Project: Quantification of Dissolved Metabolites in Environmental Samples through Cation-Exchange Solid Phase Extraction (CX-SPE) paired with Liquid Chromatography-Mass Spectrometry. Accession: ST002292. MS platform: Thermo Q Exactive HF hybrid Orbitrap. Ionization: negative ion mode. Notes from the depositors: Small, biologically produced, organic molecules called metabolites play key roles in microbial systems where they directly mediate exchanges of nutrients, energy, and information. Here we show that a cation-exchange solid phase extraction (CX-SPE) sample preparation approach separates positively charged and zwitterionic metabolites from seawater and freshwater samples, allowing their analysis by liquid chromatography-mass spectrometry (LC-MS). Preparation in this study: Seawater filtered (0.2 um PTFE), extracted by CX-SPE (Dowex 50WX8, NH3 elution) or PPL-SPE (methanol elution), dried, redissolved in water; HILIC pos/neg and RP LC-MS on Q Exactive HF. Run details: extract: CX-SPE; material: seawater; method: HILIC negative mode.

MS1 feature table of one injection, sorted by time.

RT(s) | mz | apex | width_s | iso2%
133 | 123.067 | 2.2e5 | 6 | -
133 | 138.066 | 2.0e5 | 11 | -
133 | 135.067 | 1.7e5 | 10 | -
133 | 134.071 | 1.5e5 | 4 | -
133 | 174.970 | 1.3e5 | 7 | -
133 | 200.094 | 1.2e5 | 16 | -
133 | 160.062 | 1.2e5 | 9 | -
133 | 119.024 | 1.1e5 | 20 | -
133 | 135.056 | 1.1e5 | 8 | -
133 | 225.089 | 1.0e5 | 12 | -
133 | 156.056 | 9.7e4 | 10 | -
133 | 115.029 | 9.3e4 | 8 | -
133 | 100.960 | 8.3e4 | 5 | -
133 | 158.072 | 8.1e4 | 9 | -
133 | 237.089 | 7.9e4 | 6 | -
133 | 228.089 | 7.5e4 | 14 | -
133 | 148.062 | 7.5e4 | 15 | -
133 | 188.093 | 7.5e4 | 17 | -
133 | 164.082 | 7.3e4 | 8 | -
133 | 133.059 | 7.1e4 | 10 | -
133 | 155.035 | 6.9e4 | 17 | -
133 | 108.039 | 6.5e4 | 8 | -
133 | 142.040 | 6.5e4 | 10 | -
133 | 126.030 | 6.0e4 | 6 | -
133 | 122.060 | 5.9e4 | 11 | -
133 | 170.046 | 5.7e4 | 7 | -
133 | 122.071 | 5.0e4 | 9 | -
133 | 149.024 | 3.0e5 | 6 | -
133 | 115.039 | 1.5e5 | 9 | -
133 | 110.024 | 1.4e5 | 35 | -
133 | 218.050 | 1.3e5 | 7 | -
133 | 184.062 | 1.1e5 | 12 | -
133 | 183.066 | 1.1e5 | 6 | -
133 | 205.108 | 9.6e4 | 4 | -
133 | 224.093 | 8.0e4 | 16 | -
133 | 240.034 | 7.9e4 | 7 | -
133 | 161.060 | 6.8e4 | 6 | -
133 | 315.182 | 5.7e4 | 6 | -
133 | 155.960 | 5.4e4 | 12 | -
134 | 185.082 | 2.2e5 | 11 | -
134 | 224.015 | 2.1e5 | 6 | -
134 | 201.113 | 2.0e5 | 7 | -
134 | 74.990 | 1.9e5 | 5 | -
134 | 119.049 | 1.6e5 | 6 | -
134 | 271.192 | 1.4e5 | 9 | -
134 | 192.043 | 1.2e5 | 6 | -
134 | 225.161 | 1.1e5 | 7 | -
134 | 152.071 | 7.5e4 | 19 | -
134 | 221.082 | 7.1e4 | 9 | -
134 | 205.050 | 7.1e4 | 16 | -
134 | 148.070 | 6.8e4 | 9 | -
134 | 165.102 | 6.5e4 | 7 | -
134 | 261.135 | 6.3e4 | 4 | -
134 | 236.093 | 5.5e4 | 12 | -
134 | 116.071 | 4.6e4 | 9 | -
135 | 123.044 | 3.0e5 | 5 | -
135 | 235.025 | 2.7e5 | 4 | -
135 | 204.017 | 2.7e5 | 3 | -
135 | 231.135 | 2.3e5 | 5 | -
135 | 136.040 | 2.1e5 | 7 | -
135 | 206.082 | 2.0e5 | 4 | -
135 | 185.045 | 2.0e5 | 7 | -
135 | 241.145 | 1.9e5 | 5 | -
135 | 149.089 | 1.9e5 | 4 | -
135 | 220.062 | 1.8e5 | 8 | -
135 | 113.023 | 1.8e5 | 4 | -
135 | 141.055 | 1.7e5 | 5 | -
135 | 157.105 | 1.7e5 | 6 | -
135 | 137.035 | 1.7e5 | 9 | -
135 | 178.050 | 1.6e5 | 8 | -
135 | 258.008 | 1.6e5 | 5 | -
135 | 128.585 | 1.6e5 | 3 | -
135 | 215.092 | 1.6e5 | 9 | -
135 | 264.088 | 1.6e5 | 9 | -
135 | 127.076 | 1.5e5 | 11 | -
135 | 233.103 | 1.5e5 | 4 | -
135 | 153.031 | 1.4e5 | 3 | -
135 | 125.060 | 1.3e5 | 6 | -
135 | 83.049 | 1.3e5 | 7 | -
135 | 197.082 | 1.3e5 | 5 | -
135 | 214.002 | 1.3e5 | 5 | -
135 | 181.050 | 1.2e5 | 4 | -
135 | 167.071 | 1.2e5 | 7 | -
135 | 113.060 | 1.2e5 | 10 | -
135 | 179.071 | 1.2e5 | 5 | -
135 | 175.097 | 1.2e5 | 3 | -
135 | 111.044 | 1.2e5 | 7 | -
135 | 229.108 | 1.1e5 | 6 | -
135 | 217.108 | 1.1e5 | 9 | -
135 | 172.097 | 1.1e5 | 4 | -
135 | 139.039 | 1.0e5 | 5 | -
135 | 242.013 | 9.5e4 | 6 | -
135 | 245.103 | 9.2e4 | 6 | -
135 | 181.025 | 8.8e4 | 7 | -
135 | 141.091 | 8.7e4 | 6 | -
135 | 126.055 | 8.7e4 | 4 | -
135 | 222.077 | 8.6e4 | 9 | -
135 | 106.980 | 8.6e4 | 9 | -
135 | 139.092 | 8.4e4 | 4 | -
135 | 99.044 | 8.3e4 | 7 | -
135 | 164.035 | 8.1e4 | 34 | -
135 | 299.187 | 8.0e4 | 4 | -
135 | 234.077 | 7.9e4 | 11 | -
135 | 182.046 | 7.7e4 | 9 | -
135 | 196.098 | 7.6e4 | 7 | -
135 | 156.097 | 7.5e4 | 8 | -
135 | 193.087 | 7.2e4 | 5 | -
135 | 242.049 | 7.2e4 | 6 | -
135 | 239.093 | 7.1e4 | 12 | -
135 | 220.098 | 7.0e4 | 9 | -
135 | 110.060 | 6.7e4 | 5 | -
135 | 153.055 | 6.3e4 | 7 | -
135 | 151.051 | 6.2e4 | 24 | -
135 | 315.218 | 6.1e4 | 4 | -
135 | 174.056 | 6.0e4 | 7 | -
135 | 180.030 | 5.8e4 | 6 | -
135 | 182.082 | 5.7e4 | 7 | -
135 | 138.055 | 5.5e4 | 16 | -
135 | 109.028 | 5.5e4 | 12 | -
135 | 181.061 | 5.5e4 | 7 | -
135 | 99.080 | 5.3e4 | 8 | -
135 | 275.115 | 4.2e4 | 4 | -
135 | 211.062 | 4.1e4 | 11 | -
135 | 275.093 | 4.1e4 | 9 | -
136 | 226.108 | 2.9e5 | 5 | -
136 | 172.040 | 1.7e5 | 4 | -
136 | 170.082 | 1.6e5 | 5 | -
136 | 150.097 | 1.5e5 | 6 | -
136 | 196.054 | 1.5e5 | 5 | -
136 | 231.088 | 1.5e5 | 6 | -
136 | 171.029 | 1.4e5 | 8 | -
136 | 169.051 | 1.4e5 | 10 | -
136 | 187.108 | 1.3e5 | 7 | -
136 | 392.110 | 1.2e5 | 4 | -
136 | 317.198 | 9.7e4 | 3 | -
136 | 243.088 | 9.6e4 | 5 | -
136 | 208.061 | 9.3e4 | 7 | -
136 | 148.076 | 9.2e4 | 4 | -
136 | 155.107 | 8.8e4 | 5 | -
136 | 121.577 | 8.6e4 | 4 | -
136 | 180.066 | 8.5e4 | 4 | -
136 | 287.187 | 8.1e4 | 4 | -
136 | 211.097 | 7.6e4 | 15 | -
136 | 301.203 | 7.3e4 | 5 | -
136 | 188.035 | 7.1e4 | 8 | -
136 | 137.027 | 7.0e4 | 6 | -
136 | 258.146 | 6.7e4 | 5 | -
136 | 144.045 | 6.4e4 | 11 | -
136 | 240.088 | 5.9e4 | 10 | -
136 | 205.025 | 5.9e4 | 5 | -
136 | 183.139 | 4.8e4 | 8 | -
136 | 226.073 | 4.4e4 | 7 | -
136 | 125.023 | 4.3e4 | 9 | -
137 | 140.071 | 1.3e5 | 32 | -
137 | 312.171 | 1.2e5 | 8 | -
137 | 156.066 | 8.5e4 | 26 | -
137 | 313.176 | 6.4e4 | 5 | -
137 | 178.054 | 5.2e4 | 29 | -
137 | 88.987 | 5.0e4 | 20 | -
137 | 215.010 | 4.5e4 | 29 | -
137 | 153.066 | 4.4e4 | 19 | -
139 | 185.154 | 4.3e4 | 19 | -
140 | 227.129 | 1.1e5 | 11 | -
140 | 96.008 | 1.1e5 | 75 | -
140 | 310.130 | 4.1e4 | 23 | -
141 | 108.019 | 1.0e5 | 6 | -
141 | 76.987 | 8.0e4 | 18 | -
141 | 84.019 | 4.9e4 | 4 | -
141 | 111.008 | 4.4e4 | 39 | -
141 | 217.119 | 4.3e4 | 11 | -
142 | 128.034 | 8.4e4 | 33 | -
142 | 420.171 | 8.0e4 | 18 | -
142 | 99.055 | 5.4e4 | 40 | -
142 | 133.991 | 5.4e4 | 13 | -
143 | 167.053 | 1.5e5 | 17 | -
143 | 184.109 | 8.0e4 | 74 | -
144 | 194.906 | 1.5e5 | 32 | -
144 | 61.005 | 4.9e4 | 12 | -
144 | 112.003 | 4.6e4 | 16 | -
144 | 93.972 | 4.4e4 | 19 | -
145 | 61.996 | 3.0e5 | 7 | -
145 | 151.006 | 2.2e5 | 16 | -
145 | 61.036 | 7.7e4 | 38 | -
145 | 117.928 | 6.3e4 | 41 | -
145 | 91.039 | 5.1e4 | 24 | -
145 | 379.139 | 4.5e4 | 53 | -
145 | 285.271 | 4.2e4 | 16 | -
146 | 156.996 | 2.2e5 | 21 | -
146 | 169.053 | 6.1e4 | 17 | -
146 | 108.039 | 6.0e4 | 20 | -
146 | 144.975 | 5.9e4 | 47 | -
148 | 183.004 | 6.1e4 | 27 | -
148 | 227.170 | 4.7e4 | 15 | -
148 | 236.906 | 4.2e4 | 15 | -
148 | 126.904 | 1.2e5 | 13 | -
148 | 241.018 | 5.4e4 | 7 | -
148 | 170.101 | 4.8e4 | 30 | -
148 | 395.091 | 4.2e4 | 8 | -
149 | 195.926 | 1.1e5 | 9 | -
149 | 225.019 | 9.3e4 | 12 | -
